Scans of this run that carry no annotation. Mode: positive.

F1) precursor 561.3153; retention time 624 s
>50%: 559.5140,559.3838. <15%: 310.3123,327.3398,557.4454,184.8885,384.8074,470.3491,515.3188,180.1378,486.2641,415.2443,257.2331,517.2948,550.8908,355.2203,527.3066,559.1318.

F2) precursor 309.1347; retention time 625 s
>50%: 231.9597,131.0020,151.0951,292.1992,268.2976,181.1987,165.1608,307.1647.

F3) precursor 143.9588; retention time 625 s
>50%: 121.9651. 15-50%: 131.9625. <15%: 123.9666,117.9821,117.9632.

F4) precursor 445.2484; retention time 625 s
>50%: 445.2422. <15%: 399.2419,443.2940,443.3394,400.2393,341.1941,390.6987,226.1189,324.2116,377.1325,323.1692,205.1029,283.1488,387.2024,428.2673,362.0760.

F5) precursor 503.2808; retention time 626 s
>50%: 503.2813. <15%: 501.3257,457.2729,284.2093,163.1404,173.0427,333.1957,409.1127,463.3277,183.0834,334.9474,495.8377,165.9296,276.0857,195.0040,269.1356,370.2565,401.2303.

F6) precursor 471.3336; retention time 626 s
>50%: 471.3271. <15%: 329.1916,89.0616,135.1181,252.9399,117.9592,234.0370,468.9696,469.2244,265.9707,469.3979.

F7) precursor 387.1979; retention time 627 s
>50%: 387.1983. 15-50%: 385.2531. <15%: 385.3062,341.1917,283.1511,329.1474,335.2144,342.1917,384.0377,371.2304,222.9461,310.9968,159.1034.

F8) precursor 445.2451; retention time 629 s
>50%: 445.2406. 15-50%: 443.3041. <15%: 341.1826,227.0665,375.2119,359.0309,398.2010,391.1992,428.8051,443.2160,352.6849,95.0832,133.0825,399.1273.

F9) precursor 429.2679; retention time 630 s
>50%: 427.3013. <15%: 175.0399,299.1370,202.0930,397.7875,235.1378,382.2914,385.1771,386.9771,235.2051,327.1491,425.9914,427.1682.

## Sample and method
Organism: Homo sapiens
Acquired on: maXis
Study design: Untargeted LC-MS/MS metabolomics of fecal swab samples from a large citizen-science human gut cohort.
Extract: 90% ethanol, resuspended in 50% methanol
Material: feces
Clinical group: unhealthy (not otherwise specified)
Title: AmericanGut3K dataset
